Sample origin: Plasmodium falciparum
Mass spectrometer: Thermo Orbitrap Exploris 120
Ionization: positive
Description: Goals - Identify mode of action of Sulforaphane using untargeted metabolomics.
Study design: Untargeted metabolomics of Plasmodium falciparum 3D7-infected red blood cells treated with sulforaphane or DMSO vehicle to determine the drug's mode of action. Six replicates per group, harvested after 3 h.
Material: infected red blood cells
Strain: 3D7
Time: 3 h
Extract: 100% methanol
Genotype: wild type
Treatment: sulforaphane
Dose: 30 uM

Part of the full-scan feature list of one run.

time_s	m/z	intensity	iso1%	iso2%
889	118.086	3.0e6	-	-
891	74.096	2.3e6	-	-
896	250.051	6.5e6	7	6
896	74.096	2.9e6	-	-
897	104.107	8.2e6	-	-
897	166.089	5.7e6	6	-
897	498.402	4.1e6	30	-
897	118.086	3.1e6	-	-
900	89.071	3.2e6	-	-
900	475.326	2.4e6	25	-
901	104.107	4.4e7	6	-
901	203.150	4.0e6	-	-
902	74.096	2.4e6	-	-
903	190.163	3.1e6	5	-
904	90.091	5.4e6	-	-
905	104.107	9.9e7	7	-
905	203.150	5.5e6	8	-
905	74.096	2.5e6	-	-
906	189.160	3.9e7	-	-
909	89.071	2.8e6	-	-
909	118.086	2.7e6	-	-
911	104.107	1.4e8	0	-
911	105.110	7.7e6	5	-
913	90.091	4.9e6	-	-
913	89.071	2.9e6	-	-
914	246.181	3.0e6	12	-
917	74.096	3.1e6	-	-
920	133.097	3.6e6	4	-
924	212.095	3.3e7	-	-
924	90.091	3.9e6	-	-
926	257.933	5.9e6	-	-
927	90.091	3.9e6	-	-
938	265.112	3.0e6	12	-
947	147.113	1.5e7	6	-
948	358.201	3.6e6	13	4
965	74.096	3.6e6	-	-
968	212.095	3.3e7	-	-
969	74.096	3.7e6	-	-
971	227.175	1.9e7	-	-
974	90.091	4.2e6	-	-
978	74.096	4.2e6	-	-
979	118.086	2.4e6	-	-
985	118.086	2.5e6	-	-
990	118.086	2.6e6	-	-
993	74.096	4.6e6	-	-
997	74.096	4.7e6	-	-
999	386.207	8.7e6	12	5
1000	175.119	6.4e7	7	-
1002	214.091	3.2e6	-	-
1003	90.091	4.9e6	-	-
1007	74.096	4.5e6	-	-
1011	227.175	1.4e7	-	-
1012	212.095	8.2e7	-	-
1012	90.091	5.8e6	-	-
1012	74.096	5.1e6	5	-
1012	214.091	3.5e6	-	-
1012	118.086	2.8e6	-	-
1012	171.113	2.3e6	-	-
1016	214.091	3.8e6	-	-
1017	74.096	4.8e6	-	-
1022	90.091	4.7e6	-	-
1022	171.113	2.3e6	-	-
1023	227.175	1.3e7	-	-
1023	214.091	4.1e6	-	-
1023	118.086	2.5e6	-	-
1028	171.113	2.2e6	-	-
1029	90.091	4.7e6	-	-
1030	118.086	2.5e6	-	-
1039	214.091	4.6e6	-	-
1043	288.093	9.9e6	-	-
1050	227.175	2.3e7	-	-
1052	212.095	1.0e8	-	-
1052	214.091	4.6e6	-	-
1053	90.091	4.5e6	-	-
1055	213.098	7.8e6	-	-
1063	171.113	2.4e6	-	-
1067	349.265	4.1e6	39	-
1067	339.264	4.4e6	-	-
1068	276.196	1.9e7	16	-
1068	75.502	5.1e6	-	-
1068	279.159	4.3e6	18	-
1069	341.263	1.7e7	3	-
1069	272.233	4.1e6	17	-
1069	497.337	3.9e6	-	-
1069	616.177	2.6e6	39	-
1069	209.165	2.4e6	-	-
1069	278.211	2.3e6	21	-
1071	498.402	1.4e7	26	6
1071	613.417	2.4e6	-	-
1072	209.165	2.8e6	-	-
1073	343.296	2.5e6	23	-
1075	340.260	2.2e8	42	-
1075	75.613	5.7e6	-	-
1076	393.311	3.8e6	-	-
1076	341.764	2.5e6	-	-
1076	679.542	2.3e6	-	-
1076	215.175	2.3e6	15	-
1078	227.175	2.1e8	12	-
1078	724.570	9.2e6	43	11
1078	475.326	4.5e6	37	-
1078	462.349	3.0e6	-	-
1084	75.502	2.6e7	-	-
1087	453.370	4.2e6	23	-
1088	75.502	3.7e7	-	-
1088	453.327	7.7e6	33	-
1088	627.433	5.7e6	35	8
1088	905.680	2.6e6	52	19
1088	453.376	2.5e6	-	-
1088	696.538	3.0e7	43	9
1088	453.845	1.5e7	8	-
1088	453.364	8.8e6	-	-
1088	203.086	3.1e6	-	-
1090	453.343	1.4e9	27	4
1090	679.511	7.9e8	42	9
1090	470.370	8.8e7	28	4
1090	401.265	6.2e7	19	-
1090	75.613	1.5e7	-	-
1090	202.078	7.7e6	15	-
1090	75.725	2.8e6	-	-
1090	680.476	2.6e6	-	-
1098	701.494	8.2e6	39	13
1098	144.982	6.2e6	-	-
1101	146.980	3.9e6	-	-
1102	233.915	2.3e7	-	-
1102	324.846	8.7e6	6	42
1103	235.913	2.0e7	6	21
1103	322.848	6.5e6	8	-
1105	144.982	1.2e7	-	-
1108	146.980	5.0e6	-	-
1111	760.585	7.7e6	46	-
1113	788.617	7.2e6	51	-
1113	813.685	5.0e6	-	-
1114	81.045	2.4e6	-	-
1120	144.982	7.4e6	-	-
1120	146.980	3.3e6	-	-
1120	814.688	2.4e6	-	-
1125	146.980	2.7e6	-	-
1125	81.045	2.6e6	-	-
1128	146.980	2.5e6	-	-
1131	144.982	5.1e6	-	-
1141	144.982	4.3e6	-	-
1156	144.982	3.3e6	-	-
1156	81.045	3.2e6	-	-
1162	75.502	3.1e6	-	-
1164	212.095	1.5e7	-	-
1170	75.502	3.0e6	-	-
1175	144.982	2.4e6	-	-
1180	144.982	3.0e6	-	-
1182	75.502	3.1e6	-	-
1188	81.045	3.4e6	-	-
1189	75.502	3.3e6	-	-
1191	144.982	2.7e6	-	-
1195	75.502	3.3e6	-	-
1198	75.502	3.2e6	-	-
1204	144.982	2.7e6	-	-
1207	81.045	3.4e6	-	-
1208	75.502	3.5e6	-	-
1219	144.982	2.6e6	-	-
1220	81.045	3.1e6	-	-
1228	212.095	1.2e7	-	-
1228	75.502	3.4e6	-	-
1230	75.502	3.3e6	-	-
1234	144.982	2.7e6	-	-
1243	75.502	3.2e6	-	-
1250	75.502	3.3e6	-	-
1256	162.149	2.6e6	-	-
